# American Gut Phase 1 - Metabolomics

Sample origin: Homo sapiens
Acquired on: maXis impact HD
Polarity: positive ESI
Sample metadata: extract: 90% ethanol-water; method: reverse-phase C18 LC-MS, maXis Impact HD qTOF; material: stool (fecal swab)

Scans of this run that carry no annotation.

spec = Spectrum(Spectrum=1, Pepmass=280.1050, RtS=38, peaks=[(84.0443,119),(87.0635,52),(102.0538,103),(104.0522,203),(105.0544,87),(117.0521,42),(129.0535,56),(130.0527,63),(131.0164,54),(133.0312,228),(148.0600,45),(150.0223,52),(150.0576,1000),(167.0808,45),(168.0646,170),(170.9750,45),(175.0096,67),(175.0459,47),(182.9433,47),(191.0676,43),(192.0896,47),(204.0866,70),(205.0398,52),(205.0892,56),(210.0141,52),(213.9286,40),(216.9395,74),(217.0690,76),(240.9676,45),(248.9985,42),(253.2494,52),(262.0768,101),(263.0683,54),(275.1499,42),(278.2993,63),(280.1062,139)])

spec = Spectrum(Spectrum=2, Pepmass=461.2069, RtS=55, peaks=[(84.0810,82),(141.0907,70),(147.1187,59),(171.0579,98),(204.0302,70),(225.0977,59),(237.0352,101),(242.1008,1000),(248.9762,67),(253.0678,62),(258.1300,62),(265.2212,57),(270.0930,67),(276.0858,72),(284.0257,41),(292.9391,77),(292.9723,49),(304.0881,62),(327.1125,72),(349.9506,49),(366.0086,77),(380.0260,101),(380.9705,46),(396.7672,49),(399.9465,98),(408.4525,72),(418.8151,82),(447.0806,67)])

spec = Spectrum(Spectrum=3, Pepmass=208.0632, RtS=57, peaks=[(77.0619,78),(86.0946,37),(87.0432,47),(89.0630,67),(103.0377,247),(103.0773,115),(110.0705,67),(132.9711,86),(133.0843,127),(146.0593,1000),(147.0645,63),(153.1013,49),(162.1586,100),(163.0971,481),(166.9580,43),(172.0361,67),(176.1117,68),(180.9835,37),(190.0455,153),(191.1423,49),(193.0916,55),(197.0227,67)])

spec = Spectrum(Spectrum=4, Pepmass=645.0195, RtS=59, peaks=[(272.0486,972),(293.0773,657),(318.8151,486),(351.0287,600),(376.1380,628),(406.0478,514),(418.9573,686),(449.0630,571),(460.9808,571),(487.5029,714),(488.1973,743),(490.9896,857),(504.7630,514),(512.0098,800),(535.9397,628),(543.0322,800),(573.0620,1000),(607.7803,571)])

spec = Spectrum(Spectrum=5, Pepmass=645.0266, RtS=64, peaks=[(260.1093,1000),(283.9895,538),(304.8725,513),(351.1084,769),(375.1044,410),(379.1334,564),(407.0263,615),(443.5281,666),(509.0113,410),(527.5571,615),(532.9578,487),(537.9910,615),(567.4927,769),(594.8219,487),(602.0235,513)])

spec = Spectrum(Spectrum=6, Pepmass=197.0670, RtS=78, peaks=[(81.0331,65),(135.1194,50),(140.0445,147),(152.9658,52),(154.9541,43),(161.0603,58),(175.9335,52),(179.0001,35),(195.2312,37),(197.0646,1000)])

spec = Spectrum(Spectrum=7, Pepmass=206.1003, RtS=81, peaks=[(118.0679,305),(119.0703,106),(121.1014,65),(130.0687,79),(132.0825,90),(144.0794,49),(146.0609,550),(158.9973,57),(163.9433,68),(170.0596,57),(183.0504,84),(188.0720,1000),(189.0694,360),(190.0726,49)])

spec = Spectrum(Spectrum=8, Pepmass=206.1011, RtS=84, peaks=[(117.0725,42),(118.0641,71),(132.0795,54),(144.0797,151),(146.0597,311),(159.0914,159),(170.0605,63),(188.0704,1000),(189.0726,104)])

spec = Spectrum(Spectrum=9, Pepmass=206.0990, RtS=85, peaks=[(117.0620,31),(118.0640,102),(123.1187,38),(132.0785,40),(143.0738,122),(144.0809,125),(146.0586,505),(147.0637,49),(159.0920,190),(170.0589,53),(188.0710,1000),(189.0742,153)])

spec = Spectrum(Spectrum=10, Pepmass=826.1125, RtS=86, peaks=[(146.0594,61),(188.0695,282),(205.0938,314),(215.0038,71),(237.0593,71),(268.9838,45),(292.0957,50),(309.9715,84),(332.9353,71),(349.9932,66),(366.9787,45),(435.9676,55),(455.9815,58),(460.0719,92),(464.4709,61),(478.9371,74),(493.5454,74),(501.9521,77),(539.7795,74),(540.0013,150),(552.9385,58),(560.9829,119),(580.8805,55),(618.9093,95),(621.8844,58),(621.9633,100),(622.0261,1000),(622.1485,42),(623.0373,124),(624.0237,47),(655.9684,71),(693.6868,58),(697.7042,42),(735.6767,66),(776.8841,50),(812.6877,61)])

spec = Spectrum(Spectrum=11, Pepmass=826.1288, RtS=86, peaks=[(144.0767,76),(188.0691,190),(189.0763,81),(205.0907,228),(206.1066,51),(225.9292,69),(227.0299,48),(241.9394,58),(261.0035,46),(272.9356,53),(274.9323,58),(334.8781,48),(409.4407,79),(413.9874,69),(439.2137,58),(464.6723,46),(475.9999,66),(495.9151,71),(558.0103,56),(559.0243,56),(595.5212,56),(599.0447,63),(618.0400,41),(621.5867,71),(622.0275,1000),(622.6475,51),(622.9382,74),(623.0409,183),(627.1711,61),(631.1369,46),(648.2009,58),(649.2285,61),(703.8678,61),(725.9797,58),(729.1667,69),(788.9666,69)])

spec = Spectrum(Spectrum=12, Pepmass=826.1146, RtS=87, peaks=[(118.0618,57),(143.0524,68),(144.0864,66),(146.0596,164),(165.0508,44),(180.9763,44),(188.0099,59),(188.0396,64),(188.0708,57),(205.0994,164),(227.0761,44),(233.9688,44),(244.8752,77),(245.9508,48),(247.9365,64),(252.9341,50),(289.9377,112),(295.1359,46),(309.0387,57),(372.8434,50),(374.8701,48),(410.8039,50),(414.9634,61),(455.9757,50),(568.6261,53),(607.0964,61),(608.6241,44),(610.9378,61),(621.8973,64),(622.0309,1000),(623.0157,129),(624.0446,75),(663.8127,72),(746.9969,55),(763.8650,46),(782.8130,59)])

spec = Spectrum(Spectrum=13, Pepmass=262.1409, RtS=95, peaks=[(84.0471,210),(84.9599,54),(86.0976,573),(102.0455,78),(102.0619,142),(130.0488,247),(132.1030,1000),(156.0595,81),(158.0384,58),(165.0552,115),(170.0092,81),(170.1136,169),(181.0182,71),(198.1119,400),(198.9350,105),(198.9600,129),(202.0819,88),(216.2743,78),(235.8777,88),(237.1472,61),(243.1132,58),(244.1161,278),(247.9334,112)])

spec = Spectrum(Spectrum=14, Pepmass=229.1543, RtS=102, peaks=[(86.0959,455),(107.9518,68),(116.0687,1000),(117.0728,68),(119.0141,48),(129.9458,58),(145.9316,32),(151.0390,34),(154.9593,34),(158.0762,44),(160.9513,42),(163.9467,150),(169.0969,56),(181.9502,122),(184.1253,76),(185.1054,52),(186.9498,36),(204.9625,96),(215.0182,66),(227.2030,54),(229.1565,683)])

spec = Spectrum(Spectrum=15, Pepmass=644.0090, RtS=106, peaks=[(237.0750,63),(256.0053,66),(268.9302,47),(306.1021,82),(328.0224,55),(334.9727,58),(341.3971,63),(359.1023,52),(395.1259,74),(398.9649,104),(399.0349,47),(416.9735,66),(428.9578,52),(443.0081,49),(480.0829,47),(485.0319,52),(497.1213,88),(497.1631,85),(503.0245,69),(516.6070,74),(525.8560,74),(530.9973,74),(543.6135,74),(560.4449,49),(568.4744,82),(578.8183,74),(584.9517,80),(600.6348,66),(625.1326,66),(639.9540,99),(640.9887,151),(641.9824,47),(642.0795,44),(644.0091,1000)])

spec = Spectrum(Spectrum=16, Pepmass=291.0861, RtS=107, peaks=[(116.0659,72),(134.0528,82),(136.0742,101),(142.0536,104),(147.0439,94),(159.0240,57),(177.0418,208),(189.1222,82),(201.0890,157),(203.0526,79),(206.9800,107),(209.1496,76),(215.1330,53),(218.0735,57),(221.0673,50),(231.0804,97),(233.0551,91),(259.2404,82),(271.0129,60),(277.0353,101),(289.0891,692),(291.0858,1000)])

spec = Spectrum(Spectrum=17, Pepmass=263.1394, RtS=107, peaks=[(170.0638,35),(235.9519,32),(261.1296,1000)])

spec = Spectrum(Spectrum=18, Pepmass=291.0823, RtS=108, peaks=[(80.0480,36),(133.0180,135),(133.0622,51),(151.0302,49),(177.0435,131),(178.0417,46),(181.0397,80),(195.0513,53),(201.0842,61),(204.0656,53),(209.9640,67),(213.0841,46),(221.0654,82),(231.0807,169),(235.1160,42),(244.0480,36),(247.1052,57),(253.0492,65),(255.7151,36),(259.0427,38),(265.0979,120),(284.0567,59),(288.9006,32),(289.0899,1000),(291.0800,867)])

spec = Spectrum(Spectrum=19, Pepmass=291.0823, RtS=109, peaks=[(80.0502,71),(129.0542,62),(154.9883,52),(160.0418,34),(168.9853,50),(177.0427,82),(180.0729,56),(195.0524,58),(199.0196,65),(201.0889,65),(203.0624,110),(205.0122,69),(207.0484,52),(211.9217,69),(215.0648,50),(221.0727,54),(231.0801,172),(232.1066,91),(241.0866,47),(242.7675,60),(246.0105,54),(251.0835,95),(265.0833,60),(271.0484,58),(275.1144,52),(289.0335,47),(289.0875,601),(291.0828,1000)])

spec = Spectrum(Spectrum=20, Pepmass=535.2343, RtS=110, peaks=[(133.9657,42),(165.0682,55),(248.0402,48),(248.0849,53),(255.0396,41),(256.0877,53),(261.1341,279),(262.0555,46),(277.8472,32),(281.1238,42),(297.0913,1000),(298.0544,58),(298.0907,132),(301.9345,51),(312.1149,49),(318.9132,39),(391.9836,58),(410.0298,35),(440.4873,39),(449.0887,65),(459.8422,35),(474.1823,37),(494.2728,55),(501.1699,35),(503.0014,48),(517.2495,41),(533.0957,48),(533.2645,44),(533.6791,34)])

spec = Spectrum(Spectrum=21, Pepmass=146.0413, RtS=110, peaks=[(84.9599,104),(99.0464,87),(100.9902,83),(104.0077,122),(114.9660,91),(117.0002,152),(117.0380,130),(121.9647,104),(126.0447,457),(129.0437,122),(133.0381,339),(146.0413,1000)])

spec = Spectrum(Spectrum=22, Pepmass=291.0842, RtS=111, peaks=[(115.0053,111),(117.9624,92),(128.0008,60),(142.9497,58),(143.0044,87),(150.0800,58),(151.0287,53),(159.0714,75),(163.0313,41),(177.0430,114),(184.0780,72),(196.0456,41),(196.0884,53),(209.0383,48),(216.9630,72),(221.0681,56),(222.0181,53),(231.0810,123),(239.0783,51),(265.0952,51),(272.1648,41),(273.0871,85),(273.8921,39),(289.0896,1000),(289.1421,121)])

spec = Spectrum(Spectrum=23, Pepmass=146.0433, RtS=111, peaks=[(114.9709,178),(116.9623,130),(126.0450,487),(129.0323,124),(142.9995,151),(146.0439,1000)])

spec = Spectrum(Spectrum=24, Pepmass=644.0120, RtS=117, peaks=[(147.0683,78),(278.8418,75),(312.8666,103),(324.3274,60),(327.3374,69),(422.0847,107),(441.1421,72),(456.5432,100),(483.0122,94),(496.9405,75),(497.1715,97),(504.9032,78),(514.2432,60),(516.9654,60),(518.0040,72),(524.0690,69),(538.9830,53),(541.0319,69),(557.9719,63),(603.0212,60),(617.0139,53),(622.0359,147),(623.0800,56),(640.7396,94),(641.1240,53),(641.3260,113),(644.0096,1000)])

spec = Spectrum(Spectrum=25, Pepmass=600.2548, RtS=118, peaks=[(131.0857,60),(185.0358,55),(199.0162,55),(210.0452,57),(224.9942,60),(226.1518,80),(246.0916,70),(270.0614,75),(297.0020,62),(303.9959,55),(304.0630,60),(324.7633,60),(331.1153,110),(349.1777,60),(359.1728,67),(373.1153,60),(378.8113,55),(379.1356,65),(393.1146,65),(402.2713,60),(414.1573,82),(422.1674,57),(450.9934,90),(466.0918,102),(476.7933,72),(482.0522,72),(494.1747,80),(501.1414,97),(523.1946,55),(540.1204,70),(559.4754,87),(572.0404,60),(581.1851,55),(584.2354,60),(598.2679,229),(600.2523,1000)])

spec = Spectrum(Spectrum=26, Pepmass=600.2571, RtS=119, peaks=[(154.0132,90),(157.0963,80),(175.1176,83),(198.0402,83),(199.0007,73),(199.0557,80),(207.0579,70),(213.0323,130),(247.0651,123),(253.0321,77),(258.0326,117),(291.1758,73),(302.0368,87),(314.0485,80),(320.0076,73),(327.1498,110),(338.9854,77),(341.0219,117),(346.1739,87),(347.1681,100),(382.8487,90),(426.1523,93),(443.0965,93),(448.1527,83),(449.9711,97),(475.0905,117),(487.0700,77),(498.9818,100),(517.1542,83),(555.1552,73),(559.8692,77),(565.3574,113),(578.7009,80),(584.2282,110),(598.2590,170),(600.2554,1000)])

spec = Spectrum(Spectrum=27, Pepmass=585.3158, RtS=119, peaks=[(205.1448,94),(208.1475,64),(217.0388,73),(219.0759,70),(245.1516,79),(251.0974,64),(256.1247,91),(278.0853,82),(296.1233,76),(303.1320,79),(305.0854,61),(307.0798,73),(310.9942,88),(311.0213,112),(324.8799,64),(338.1699,79),(339.1670,73),(367.2017,127),(368.1762,97),(369.1746,67),(370.0966,64),(385.2136,76),(386.2009,61),(419.0053,100),(425.1861,94),(439.2111,136),(440.2188,64),(450.2024,70),(455.9997,82),(467.2095,170),(468.2820,64),(493.5096,100),(498.0525,85),(583.2112,70),(583.3274,139),(585.3224,1000)])

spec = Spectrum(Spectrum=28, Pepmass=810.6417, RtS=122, peaks=[(126.0563,76),(138.0548,274),(144.0676,79),(146.0789,63),(152.0365,69),(168.0630,132),(170.0811,1000),(171.0695,79),(171.0857,104),(176.0634,81),(188.0924,579),(204.0903,203),(218.0670,246),(285.0377,63),(316.1881,66),(326.0350,61),(363.1627,102),(391.1897,147),(421.1483,157),(423.1552,114),(440.2014,86),(545.7854,84),(601.2377,61),(607.2658,63),(608.2291,678),(608.5630,61),(608.7474,122),(611.7526,132),(626.6131,63),(635.8661,74),(649.4534,81),(691.2758,81),(716.4730,63),(796.1731,61),(807.4692,79),(808.1843,69)])

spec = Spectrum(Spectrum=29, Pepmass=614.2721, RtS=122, peaks=[(126.0924,66),(154.9767,63),(159.0971,66),(170.0806,66),(180.1309,83),(182.0425,61),(183.0272,77),(184.1007,61),(208.0789,80),(227.0649,72),(227.1383,61),(239.0192,77),(239.0525,69),(253.0466,77),(253.9771,63),(254.1107,83),(264.9704,99),(284.9356,69),(285.0564,69),(294.0381,66),(302.1031,72),(338.1140,72),(375.1885,61),(394.0963,118),(400.2739,74),(402.1399,69),(433.0328,63),(434.7878,69),(496.1527,99),(522.9681,61),(547.1261,83),(559.2664,77),(603.1212,107),(612.0713,91),(612.2741,94),(614.2715,1000)])

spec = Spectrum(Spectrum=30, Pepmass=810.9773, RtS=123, peaks=[(126.0550,138),(128.0707,160),(138.0549,331),(168.0646,116),(169.0692,37),(170.0785,363),(171.0831,45),(179.8871,38),(182.0424,48),(188.0465,33),(188.0906,1000),(189.0965,53),(200.0481,59),(204.0883,42),(218.0646,163),(405.1475,58),(421.1405,81),(422.1477,31),(423.1643,65),(424.0380,35),(506.1894,31),(577.1525,34),(581.1312,47),(608.2339,234),(609.2264,54),(663.0947,33),(710.2826,34),(717.2619,38),(736.6153,35),(807.9799,39),(810.9785,47)])

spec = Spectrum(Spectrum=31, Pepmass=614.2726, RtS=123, peaks=[(128.0694,85),(136.0737,79),(155.9876,67),(165.1010,100),(166.0850,120),(175.9822,73),(193.9882,170),(198.0216,85),(204.0882,94),(214.0365,67),(229.0371,82),(238.0753,70),(240.0342,73),(240.1153,73),(243.0113,79),(253.0846,76),(255.1078,76),(285.0504,97),(297.0742,76),(303.1348,88),(314.1863,91),(315.0529,70),(321.0544,97),(325.9269,82),(327.0941,76),(352.0743,70),(397.1284,76),(414.1545,182),(498.1776,88),(563.2742,70),(584.8682,82),(597.2396,91),(599.3270,76),(612.2528,132),(612.2759,152),(614.2753,1000)])

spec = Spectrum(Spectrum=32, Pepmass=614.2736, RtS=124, peaks=[(138.0523,75),(141.9604,59),(152.9718,56),(155.0012,45),(155.0232,44),(182.0257,84),(186.0743,45),(187.9944,66),(200.0415,51),(203.0534,59),(208.0280,54),(237.0351,45),(239.0249,47),(241.0247,70),(247.0565,59),(254.0613,45),(255.0723,79),(260.0623,44),(271.0686,79),(288.0678,44),(317.0150,56),(368.1083,56),(379.1581,52),(414.1528,220),(489.1175,75),(493.0916,70),(496.1638,115),(508.5081,63),(519.5248,52),(537.2285,77),(539.0013,45),(543.0838,59),(549.0832,68),(569.2709,47),(612.2659,56),(614.2759,1000)])

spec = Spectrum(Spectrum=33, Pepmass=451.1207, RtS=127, peaks=[(142.9407,72),(166.0600,118),(177.9965,55),(180.0739,118),(187.0591,52),(197.0188,69),(224.0724,66),(235.0727,89),(237.1137,72),(246.0344,66),(247.1349,57),(262.1061,57),(275.1410,89),(286.9984,69),(290.8820,60),(294.1391,95),(297.0363,63),(328.9474,52),(331.1731,89),(341.8681,103),(347.8664,57),(363.0676,98),(364.9189,72),(376.0458,101),(379.0620,69),(399.9757,52),(409.1988,98),(431.2075,66),(431.7438,69),(432.1278,55),(436.2209,55),(449.1007,57),(449.1442,69),(449.4970,46),(451.1248,1000)])

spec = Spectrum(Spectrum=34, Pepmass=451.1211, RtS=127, peaks=[(137.0733,64),(147.1129,90),(149.0612,99),(161.1377,105),(162.0559,67),(167.0456,76),(179.0476,81),(201.0999,49),(207.0057,61),(208.0661,52),(212.0986,61),(214.0966,76),(241.1416,78),(297.1529,61),(310.1822,116),(331.1905,128),(334.1783,76),(357.1626,64),(383.0453,87),(408.3975,87),(410.1546,49),(422.2039,70),(423.0610,128),(427.2670,99),(432.1851,93),(433.2006,58),(448.6660,64),(449.1432,61),(449.2295,64),(451.1244,1000)])

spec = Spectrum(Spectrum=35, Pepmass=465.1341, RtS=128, peaks=[(110.0594,36),(120.0790,39),(127.0695,55),(130.0498,52),(150.0557,36),(159.0748,38),(165.1088,39),(183.1052,48),(195.0669,36),(203.1035,48),(206.9878,36),(209.0766,39),(225.9794,33),(239.0850,115),(253.1189,50),(279.1327,39),(316.1402,39),(317.8474,35),(331.0117,36),(336.9078,35),(354.0398,33),(357.2200,42),(358.2164,35),(370.1127,39),(380.0840,38),(383.2061,33),(383.2659,42),(385.0129,82),(422.5144,50),(441.9875,58),(452.0544,48),(454.9747,38),(462.2119,55),(463.1865,36),(463.2216,68),(465.1361,1000)])

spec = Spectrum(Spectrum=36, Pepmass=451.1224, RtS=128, peaks=[(87.0537,90),(94.0752,93),(110.0700,90),(113.0401,87),(114.0663,123),(121.0961,83),(148.1232,160),(155.0721,107),(175.0913,67),(175.1186,103),(191.1048,77),(204.0516,70),(204.1340,93),(210.1179,137),(217.0837,87),(224.0874,140),(241.0524,77),(245.0246,63),(275.1092,83),(287.1439,90),(321.1274,63),(331.1634,150),(337.0156,83),(344.9688,70),(375.9709,107),(377.1415,57),(379.1986,70),(388.1153,53),(390.2118,93),(426.0271,73),(426.1119,80),(430.2069,60),(437.1257,60),(449.1589,83),(449.2279,233),(451.1252,1000)])

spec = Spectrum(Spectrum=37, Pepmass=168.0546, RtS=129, peaks=[(84.9608,130),(116.9662,68),(117.0360,137),(121.0747,53),(126.0454,141),(134.9247,31),(139.0518,272),(144.9865,36),(148.0549,60),(149.9604,71),(168.0552,1000)])

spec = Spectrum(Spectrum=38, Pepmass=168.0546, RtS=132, peaks=[(84.9607,19),(100.9914,46),(107.8643,34),(110.9776,12),(115.0098,20),(117.0372,18),(119.0637,14),(126.0396,39),(132.9820,17),(135.0493,138),(139.0519,231),(142.0367,26),(142.9985,16),(145.0264,39),(148.0571,77),(149.0415,16),(149.9615,16),(155.0449,22),(162.0036,18),(168.0538,1000)])

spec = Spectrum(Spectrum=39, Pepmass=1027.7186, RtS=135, peaks=[(128.0704,227),(138.0545,140),(139.0627,80),(150.0549,239),(152.0718,67),(168.0678,309),(168.2012,92),(170.0806,541),(188.0924,1000),(189.0939,140),(204.0860,115),(210.0823,120),(218.0672,229),(246.0955,77),(258.0998,70),(307.0939,95),(361.1278,65),(388.1809,65),(405.0923,67),(405.1511,172),(421.1494,80),(423.1612,130),(424.1696,75),(484.5615,65),(493.0442,100),(608.2339,392),(650.2515,75),(746.2239,72),(764.5273,67),(770.3145,75),(783.4601,90),(817.9767,72),(865.7944,80),(914.8912,87),(932.3177,72),(1027.7264,187)])

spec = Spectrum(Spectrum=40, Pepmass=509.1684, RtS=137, peaks=[(121.0630,39),(161.0089,46),(170.0992,80),(174.1002,54),(188.9823,43),(207.1104,44),(212.0609,66),(217.0499,63),(221.0741,44),(224.0753,41),(225.0054,46),(225.1102,49),(227.2007,36),(229.1722,73),(231.0637,41),(232.0849,48),(244.1223,61),(249.0793,46),(267.0583,53),(283.1082,37),(348.0877,44),(351.1904,37),(382.2029,56),(402.2237,43),(427.1812,53),(427.8994,75),(429.1830,46),(438.0867,58),(447.0645,51),(473.2042,44),(482.8083,56),(488.1794,46),(491.0906,46),(506.1832,56),(507.2746,39),(509.1631,1000)])
